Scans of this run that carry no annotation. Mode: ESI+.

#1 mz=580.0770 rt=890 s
{"mz": [73.909,84.029,102.041,118.960,133.055,135.005,164.980,183.934,279.288,394.086,545.401,561.969,562.280,562.592],
 "intensity": [216,46,999,57,354,58,57,106,60,57,75,149,182,58]}

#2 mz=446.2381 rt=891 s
{"mz": [73.019,91.096,99.014,118.998,123.156,148.986,167.073,184.940,201.928,203.168,204.157,341.985,358.961,359.983],
 "intensity": [303,211,807,194,112,197,176,147,168,210,302,168,319,999]}

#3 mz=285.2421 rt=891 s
{"mz": [57.005,69.019,71.022,81.087,83.989,92.999,95.112,97.058,99.012,143.928,187.096,229.089,267.171,269.024],
 "intensity": [999,616,443,514,538,455,751,450,517,417,460,634,851,849]}

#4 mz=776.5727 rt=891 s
{"mz": [71.072,73.066,89.077,133.022,177.151,184.133,197.190,208.146,215.920,226.018,240.944,371.137,485.202,758.463],
 "intensity": [334,159,999,754,254,560,150,160,144,166,147,193,161,156]}

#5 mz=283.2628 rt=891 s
{"mz": [54.934,56.947,71.093,80.998,83.045,84.011,84.965,88.956,96.968,102.051,109.076,142.003,143.082,202.143],
 "intensity": [225,209,105,159,115,162,73,170,144,89,82,999,919,78]}

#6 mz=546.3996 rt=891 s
{"mz": [89.057,104.127,133.040,184.067,185.020,186.108,209.097,247.162,291.233,403.301,528.378,529.453],
 "intensity": [79,68,83,999,425,269,34,32,70,41,40,58]}

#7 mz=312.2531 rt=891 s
{"mz": [56.993,89.068,95.101,102.024,121.045,165.133,183.107,222.089,224.966,226.025,239.116,240.031,255.195,284.353],
 "intensity": [999,333,254,278,591,235,829,427,246,210,184,489,548,184]}

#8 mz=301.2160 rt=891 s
{"mz": [94.961,99.109,109.106,121.099,131.005,133.031,135.076,147.101,159.051,161.190,173.159,241.958,255.193,283.217],
 "intensity": [304,181,457,298,287,872,183,250,251,231,999,200,512,467]}

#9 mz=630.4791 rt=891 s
{"mz": [71.005,85.004,87.054,89.033,99.023,104.123,123.036,131.091,132.998,177.095,243.308,415.217,459.119,459.534],
 "intensity": [82,197,105,999,81,97,157,81,754,326,93,227,221,92]}

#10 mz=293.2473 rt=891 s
{"mz": [56.992,70.989,81.013,95.052,101.093,106.979,109.147,121.114,122.992,149.005,163.037,197.088,257.286,275.230],
 "intensity": [82,59,78,81,226,80,91,70,999,300,65,122,178,111]}

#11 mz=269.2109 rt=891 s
{"mz": [54.897,57.031,68.978,81.109,95.027,97.106,99.066,107.053,109.122,121.094,123.126,135.157,171.031,213.106],
 "intensity": [365,143,136,121,143,94,999,57,143,62,74,73,57,226]}

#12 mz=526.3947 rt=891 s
{"mz": [66.978,81.049,89.092,91.048,93.091,95.085,119.020,133.117,227.177,385.360],
 "intensity": [34,37,46,37,49,36,31,59,409,999]}

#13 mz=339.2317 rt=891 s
{"mz": [56.916,67.048,69.013,71.099,81.067,95.000,97.038,109.085,121.106,123.092,175.035,227.022,283.223,321.290],
 "intensity": [124,55,93,69,67,89,94,56,108,65,82,125,999,174]}

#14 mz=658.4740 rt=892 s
{"mz": [71.053,85.032,87.090,89.107,104.036,117.096,133.064,177.142,226.870,227.179,531.326,542.299,590.433,626.201],
 "intensity": [243,226,103,999,376,176,792,333,129,854,721,96,122,108]}

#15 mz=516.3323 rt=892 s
{"mz": [86.110,104.125,146.967,311.263,457.220],
 "intensity": [75,624,71,51,999]}

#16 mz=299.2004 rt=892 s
{"mz": [54.992,56.970,69.031,71.044,81.059,83.062,85.061,95.069,97.126,109.122,137.162,253.212,281.114,282.940],
 "intensity": [385,657,678,438,721,787,263,999,836,736,235,380,788,313]}

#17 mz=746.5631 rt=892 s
{"mz": [71.017,83.010,85.034,86.994,89.078,111.141,133.146,184.091,202.198,315.179,437.124,450.440,542.559,729.417],
 "intensity": [265,144,360,302,999,320,722,632,143,182,136,144,160,152]}

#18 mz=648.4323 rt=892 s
{"mz": [85.008,87.056,102.101,103.037,119.088,124.099,126.116,133.045,147.136,184.028,291.240,413.180,531.229,590.286],
 "intensity": [133,135,999,283,619,98,816,193,110,200,238,104,363,124]}

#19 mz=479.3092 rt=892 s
{"mz": [123.165,184.118,202.099,223.045,225.080,226.989,240.118,284.124,285.098,302.079,334.870,385.337,412.223,461.337],
 "intensity": [789,535,999,405,299,582,333,546,342,335,288,289,480,395]}

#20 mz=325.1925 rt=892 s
{"mz": [56.969,58.988,71.105,85.020,89.048,95.062,121.092,122.992,165.001,183.035,197.029,270.097,284.295,308.319],
 "intensity": [382,564,372,151,187,160,370,283,748,298,189,999,590,165]}

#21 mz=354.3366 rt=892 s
{"mz": [56.977,59.011,68.985,71.020,81.029,86.931,87.972,95.027,97.085,103.093,111.064,121.131,123.152,319.135],
 "intensity": [700,716,695,623,544,770,529,592,999,575,703,489,481,531]}

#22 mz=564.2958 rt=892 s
{"mz": [119.128,120.058,129.085,133.145,134.110,279.068,280.103,414.234,548.272],
 "intensity": [999,367,51,104,31,79,63,30,49]}

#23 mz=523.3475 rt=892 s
{"mz": [184.113,185.035,186.037,187.036,505.293],
 "intensity": [999,575,697,177,65]}

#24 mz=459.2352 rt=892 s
{"mz": [72.995,91.049,149.008,167.013,221.147,225.035,226.975,239.053,294.989,299.019,313.187,369.207,371.226,403.176],
 "intensity": [253,183,864,673,808,999,198,861,202,944,300,245,443,381]}

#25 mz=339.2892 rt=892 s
{"mz": [56.990,69.019,71.069,81.052,83.059,95.052,97.094,109.044,111.014,121.097,175.022,227.145,283.207,321.240],
 "intensity": [170,145,65,77,113,103,87,61,72,111,52,188,999,176]}

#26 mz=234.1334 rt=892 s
{"mz": [44.910,57.065,71.041,83.047,88.965,101.061,111.075,117.150,129.036,154.989,173.053,178.106,198.995,217.180],
 "intensity": [173,138,128,164,89,119,463,128,93,699,999,83,122,659]}

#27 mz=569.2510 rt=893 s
{"mz": [86.097,104.107,105.075,184.099,185.002,551.405],
 "intensity": [78,801,190,999,268,186]}

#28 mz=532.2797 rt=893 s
{"mz": [86.093,89.080,104.074,120.990,133.053,146.945,158.936,176.974,184.098,233.218,277.175,403.159,473.188,515.276],
 "intensity": [178,441,999,214,506,365,357,257,315,157,233,190,662,159]}

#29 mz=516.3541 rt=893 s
{"mz": [104.141,146.881,311.288,457.261],
 "intensity": [607,60,52,999]}

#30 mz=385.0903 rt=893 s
{"mz": [73.025,90.994,98.983,102.065,149.019,167.011,202.149,221.086,225.081,226.998,238.969,281.044,295.092,299.030],
 "intensity": [165,178,113,77,190,142,55,429,999,173,559,50,165,256]}

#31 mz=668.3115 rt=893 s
{"mz": [73.062,126.070,133.061,184.103,283.197,285.139,337.302,483.159,539.241,583.291,595.274,651.373],
 "intensity": [34,31,36,58,36,42,32,59,320,31,999,676]}

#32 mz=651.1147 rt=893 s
{"mz": [112.074,113.029,114.032,137.910,139.096,156.055,157.031,173.946,184.104,367.155,484.253,540.148,596.306,606.239],
 "intensity": [309,883,293,512,413,976,512,388,408,366,285,835,999,401]}

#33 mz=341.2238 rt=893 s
{"mz": [54.944,57.009,67.072,68.997,73.058,81.003,85.046,91.111,98.993,109.107,113.083,228.927,285.122,324.983],
 "intensity": [148,113,152,86,693,110,97,753,999,95,125,128,679,210]}

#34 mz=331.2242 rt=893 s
{"mz": [57.014,70.996,81.055,94.990,97.066,98.985,108.093,109.129,149.079,176.947,229.027,271.071,289.228,313.204],
 "intensity": [93,82,119,90,111,999,315,93,116,171,125,260,86,172]}

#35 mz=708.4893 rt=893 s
{"mz": [86.994,117.104,121.060,122.972,131.059,133.008,147.011,175.136,184.207,200.958,438.294,529.252,637.403,671.694],
 "intensity": [999,113,146,165,389,774,140,274,189,176,145,162,138,127]}

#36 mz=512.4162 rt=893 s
{"mz": [86.115,89.021,104.139,133.120,177.152,184.071,258.139,283.152,327.202,494.349],
 "intensity": [73,282,999,343,113,891,38,31,288,177]}

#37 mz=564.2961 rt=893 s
{"mz": [104.025,119.094,120.072,121.048,128.985,133.039,146.992,279.060,280.110,281.076,361.403,383.276,507.277,549.303],
 "intensity": [100,999,505,105,44,82,357,49,96,70,102,185,900,88]}

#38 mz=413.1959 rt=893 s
{"mz": [56.895,68.974,81.027,83.072,85.070,107.079,111.039,119.094,129.039,133.040,135.042,279.128,312.364,313.275],
 "intensity": [44,118,45,148,56,43,149,115,378,999,100,147,38,147]}

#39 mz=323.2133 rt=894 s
{"mz": [56.969,70.964,81.074,82.962,95.114,99.032,119.106,121.040,123.012,164.956,211.085,267.169,267.821,305.158],
 "intensity": [212,45,51,43,58,60,58,41,73,62,121,999,50,92]}

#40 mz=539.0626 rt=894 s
{"mz": [61.885,123.024,148.993,184.056,283.994,299.110,300.122,301.041,301.930,381.255,418.136,479.270,483.084,521.405],
 "intensity": [368,152,281,194,167,176,454,491,422,378,169,999,225,200]}

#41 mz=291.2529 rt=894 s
{"mz": [56.949,81.076,84.989,89.021,95.059,109.071,121.048,123.051,135.120,149.115,199.211,245.282,255.258,273.177],
 "intensity": [752,413,999,750,446,622,695,542,457,405,369,404,753,849]}

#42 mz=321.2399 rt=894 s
{"mz": [56.960,71.044,80.961,83.036,89.088,97.077,123.006,147.116,151.066,199.041,265.053,287.307,304.205,305.343],
 "intensity": [999,870,191,546,373,232,154,147,212,176,167,291,251,170]}

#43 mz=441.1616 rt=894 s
{"mz": [89.040,99.069,102.058,119.028,123.094,132.970,164.999,177.121,181.026,203.125,352.106,367.234,381.187,423.440],
 "intensity": [61,999,36,77,48,89,50,36,44,35,255,39,49,42]}

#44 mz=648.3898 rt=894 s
{"mz": [71.077,85.096,89.086,103.054,109.108,119.105,124.111,126.100,133.074,165.079,184.078,247.287,279.156,413.156],
 "intensity": [116,177,155,257,121,986,133,999,321,102,115,136,197,105]}

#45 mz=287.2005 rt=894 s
{"mz": [180.121,181.050,195.008],
 "intensity": [999,716,58]}

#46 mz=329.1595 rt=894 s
{"mz": [99.017,129.012,139.003,156.931,174.966,185.078,187.086,199.080,222.023,226.077,227.135,239.992,269.092,311.284],
 "intensity": [961,392,139,120,112,100,999,78,91,86,106,120,224,113]}

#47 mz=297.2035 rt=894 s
{"mz": [54.908,56.952,69.003,71.105,73.004,83.101,93.085,95.071,133.069,225.032,226.968,229.051,279.235,283.016],
 "intensity": [171,325,160,126,244,165,159,222,321,353,999,156,180,199]}

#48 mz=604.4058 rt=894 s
{"mz": [87.010,88.975,103.012,104.056,121.081,123.005,133.063,165.002,184.061,207.095,292.342,335.207,545.430,587.287],
 "intensity": [322,518,999,350,638,283,891,327,576,290,496,486,461,398]}

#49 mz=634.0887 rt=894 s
{"mz": [71.094,87.092,89.033,121.005,133.081,147.084,165.092,177.080,209.130,247.212,291.229,335.287,491.329,617.454],
 "intensity": [261,189,884,157,999,96,199,322,99,420,837,136,146,290]}

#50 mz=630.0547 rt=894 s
{"mz": [123.979,142.995,162.970,269.156,283.159,290.992,385.000,406.855,421.707,461.260,516.987,548.948,568.195,596.213],
 "intensity": [778,623,675,714,594,566,591,581,713,659,550,553,999,549]}

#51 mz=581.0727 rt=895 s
{"mz": [60.907,61.956,104.021,521.910,564.056],
 "intensity": [103,264,999,32,188]}

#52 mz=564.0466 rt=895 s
{"mz": [60.982,61.951,104.111,119.087,129.076,133.048,279.148,413.189,547.302],
 "intensity": [38,91,258,999,45,105,113,41,34]}

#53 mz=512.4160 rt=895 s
{"mz": [86.054,89.091,90.023,104.039,105.117,119.035,132.995,134.049,177.142,184.113,184.983,327.254,328.186,495.371],
 "intensity": [62,305,54,999,249,47,362,92,100,754,227,141,155,247]}

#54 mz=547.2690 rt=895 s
{"mz": [119.055,120.142,121.085,133.063,133.988],
 "intensity": [999,524,94,60,44]}

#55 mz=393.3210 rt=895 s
{"mz": [56.969,71.014,83.055,85.080,88.986,97.130,133.096,149.043,150.014,180.967,281.203,333.232,337.148,375.225],
 "intensity": [962,999,489,991,660,185,301,344,318,152,184,204,718,409]}

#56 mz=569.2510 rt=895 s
{"mz": [87.124,89.016,106.060,133.090,177.114,184.057,185.097,186.040,227.205,509.222,552.370,553.306],
 "intensity": [48,145,65,152,51,715,212,137,999,88,131,43]}

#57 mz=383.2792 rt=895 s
{"mz": [56.998,70.984,89.089,95.047,119.082,121.140,123.083,133.082,165.084,197.000,213.020,271.167,327.022,365.149],
 "intensity": [125,103,124,93,999,251,72,163,166,218,137,99,72,90]}

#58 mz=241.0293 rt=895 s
{"mz": [54.894,57.010,68.986,71.070,81.038,95.113,96.989,108.997,135.099,157.073,159.064,185.101,213.125,223.188],
 "intensity": [555,908,999,491,518,587,686,500,355,523,319,568,305,924]}

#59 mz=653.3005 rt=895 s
{"mz": [391.109,523.286,525.277,579.263,581.273,635.352],
 "intensity": [62,262,33,717,76,999]}

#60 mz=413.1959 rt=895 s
{"mz": [56.948,68.997,71.096,83.028,85.035,102.092,111.015,112.046,119.006,129.009,130.101,133.055,134.057,135.104],
 "intensity": [98,184,110,167,101,151,231,98,239,426,160,999,519,95]}

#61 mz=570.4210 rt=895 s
{"mz": [88.929,104.103,119.086,122.961,133.112,184.071,184.993,186.005,216.168,227.159,228.277,510.175,553.306,554.433],
 "intensity": [152,179,65,64,230,668,215,74,55,915,999,211,102,98]}

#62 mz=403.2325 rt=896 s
{"mz": [128.927,149.002,185.097,221.123,223.021,225.031,227.067,239.075,240.000,241.029,297.152,300.967,315.047,386.341],
 "intensity": [272,301,293,408,638,945,999,410,273,538,998,487,310,288]}

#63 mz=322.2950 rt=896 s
{"mz": [56.979,71.073,81.108,83.018,85.058,89.101,107.068,115.045,122.955,133.174,150.968,161.039,287.325,305.220],
 "intensity": [875,789,111,323,999,282,189,138,129,136,196,121,154,99]}

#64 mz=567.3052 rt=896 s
{"mz": [104.131,119.114,120.104,121.136,133.082,133.992,146.928,183.929,280.102,281.238,384.230,485.246,508.299,508.816],
 "intensity": [183,999,888,250,126,101,227,128,138,141,104,119,762,82]}

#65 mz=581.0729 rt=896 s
{"mz": [60.918,62.906,103.978,104.995,526.146,565.073],
 "intensity": [121,40,999,306,34,258]}

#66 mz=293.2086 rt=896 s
{"mz": [69.057,71.038,80.968,101.089,107.116,109.124,123.120,135.158,148.941,163.099,197.077,201.076,257.286,275.153],
 "intensity": [44,42,69,217,49,67,999,50,243,49,123,40,129,97]}

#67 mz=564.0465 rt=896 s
{"mz": [61.944,104.073,105.108,111.025,119.061,120.061,129.028,133.077,134.031,279.128,280.122,414.182,548.269],
 "intensity": [66,125,46,30,999,404,55,109,39,81,62,44,55]}

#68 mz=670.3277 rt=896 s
{"mz": [523.199,579.270,581.329,635.349,653.337],
 "intensity": [74,330,59,999,162]}

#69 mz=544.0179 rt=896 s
{"mz": [86.034,184.129,485.346,526.371],
 "intensity": [44,999,38,56]}

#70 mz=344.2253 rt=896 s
{"mz": [56.984,72.972,91.123,101.037,105.006,123.118,163.070,187.106,203.059,248.875,269.104,282.340,297.204,325.251],
 "intensity": [319,662,698,251,644,300,999,716,264,303,255,309,395,959]}

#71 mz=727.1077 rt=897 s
{"mz": [120.972,147.064,184.032,217.107,367.736,429.201,439.095,482.683,488.540,580.423,585.856,586.180,589.539,636.262],
 "intensity": [142,182,136,210,144,170,129,158,199,221,999,716,149,407]}

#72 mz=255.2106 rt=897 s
{"mz": [56.973,68.966,81.058,83.086,95.050,109.086,111.076,143.020,157.016,171.023,173.033,195.113,199.050,213.091],
 "intensity": [326,145,146,150,206,148,120,114,255,209,133,180,999,144]}

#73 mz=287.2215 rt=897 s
{"mz": [180.018,181.038,195.086,269.262],
 "intensity": [999,753,59,31]}

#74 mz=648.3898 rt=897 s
{"mz": [81.063,84.971,89.110,102.088,103.017,121.047,125.980,127.039,132.960,135.993,147.004,291.225,292.208,631.139],
 "intensity": [121,119,115,999,433,168,392,175,301,158,97,104,153,151]}

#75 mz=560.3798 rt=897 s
{"mz": [71.032,89.016,103.043,121.021,133.146,184.039,247.152,248.123,291.226,292.222,350.285,525.367,526.448,543.437],
 "intensity": [310,376,727,265,527,549,291,326,243,640,482,999,254,304]}

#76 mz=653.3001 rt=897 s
{"mz": [391.088,523.183,524.209,526.230,579.274,580.286,582.274,594.203,635.866,636.331],
 "intensity": [38,70,192,34,89,655,80,34,31,999]}

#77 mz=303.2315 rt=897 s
{"mz": [69.034,81.098,95.078,99.053,109.050,119.081,123.087,133.054,159.068,173.094,201.164,215.114,257.165,285.245],
 "intensity": [455,342,455,436,608,373,424,424,583,514,378,999,612,789]}

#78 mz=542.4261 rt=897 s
{"mz": [104.135,133.064,146.951,337.297,359.276,483.318],
 "intensity": [30,33,625,423,103,999]}

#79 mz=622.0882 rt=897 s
{"mz": [82.101,83.089,100.093,126.144,143.989,184.059,560.112,566.177,576.221],
 "intensity": [160,43,999,45,64,38,80,67,44]}

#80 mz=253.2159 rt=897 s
{"mz": [56.946,67.049,69.030,71.061,81.080,83.075,98.974,109.139,123.035,137.051,141.072,197.069,211.143,235.150],
 "intensity": [999,422,725,454,821,490,553,732,511,359,491,727,533,380]}

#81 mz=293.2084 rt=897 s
{"mz": [56.941,101.036,123.101,123.996,148.932,156.994,161.075,163.082,165.038,175.118,202.161,203.086,221.119,258.104],
 "intensity": [279,79,395,218,136,92,522,63,156,142,70,383,999,85]}

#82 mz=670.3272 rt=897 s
{"mz": [258.967,524.195,579.231,580.190,582.262,636.328,636.857,654.361],
 "intensity": [34,61,55,310,74,999,36,144]}

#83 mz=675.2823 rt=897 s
{"mz": [100.986,110.967,129.045,183.074,184.174,201.093,255.135,273.141,313.288,401.231,509.997,513.318,529.270,546.160],
 "intensity": [40,120,119,53,41,692,35,61,748,999,38,235,67,35]}

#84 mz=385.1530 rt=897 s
{"mz": [72.949,91.009,148.986,167.025,221.016,223.080,225.057,226.016,227.033,239.148,241.088,297.104,299.098,301.021],
 "intensity": [254,203,325,293,279,344,657,231,999,317,358,216,228,305]}

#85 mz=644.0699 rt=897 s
{"mz": [70.953,85.086,87.070,89.091,123.147,133.068,177.111,184.066,307.002,308.182,459.230,544.254,569.858,608.189],
 "intensity": [160,273,119,842,258,999,314,125,100,112,387,118,107,116]}

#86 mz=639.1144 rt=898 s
{"mz": [82.069,83.089,100.066,144.055,183.977,559.736,560.099,583.184,594.292,604.043,621.297],
 "intensity": [94,45,999,137,72,32,169,70,43,139,291]}

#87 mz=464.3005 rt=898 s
{"mz": [71.048,73.031,85.099,91.016,123.041,141.040,149.051,154.969,222.906,342.915,358.844,359.802,360.966,431.047],
 "intensity": [104,98,97,115,93,313,161,715,92,93,105,91,999,468]}

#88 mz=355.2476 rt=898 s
{"mz": [56.949,72.971,91.045,95.118,97.105,109.047,174.973,231.122,267.137,268.961,285.025,299.143,319.296,337.188],
 "intensity": [178,461,783,180,98,141,119,101,107,176,999,136,105,102]}

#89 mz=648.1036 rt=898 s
{"mz": [81.112,89.076,97.033,102.121,103.030,109.079,124.055,126.087,127.030,133.107,151.981,586.207,630.302],
 "intensity": [85,30,33,127,46,95,133,999,57,59,76,31,39]}

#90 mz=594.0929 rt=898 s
{"mz": [73.974,86.069,98.024,103.073,116.068,146.929,184.102,389.246,411.252,489.290,490.122,526.303,535.239,576.135],
 "intensity": [42,295,484,84,104,744,77,51,893,493,67,84,999,127]}

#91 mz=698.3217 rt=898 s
{"mz": [72.993,104.116,148.975,167.077,221.043,225.054,239.067,295.106,299.017,313.115,369.129,579.247,621.361,635.279],
 "intensity": [100,85,397,381,616,702,999,579,647,144,429,205,96,219]}

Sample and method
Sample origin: Homo sapiens
Instrument: Orbitrap Eclipse
Study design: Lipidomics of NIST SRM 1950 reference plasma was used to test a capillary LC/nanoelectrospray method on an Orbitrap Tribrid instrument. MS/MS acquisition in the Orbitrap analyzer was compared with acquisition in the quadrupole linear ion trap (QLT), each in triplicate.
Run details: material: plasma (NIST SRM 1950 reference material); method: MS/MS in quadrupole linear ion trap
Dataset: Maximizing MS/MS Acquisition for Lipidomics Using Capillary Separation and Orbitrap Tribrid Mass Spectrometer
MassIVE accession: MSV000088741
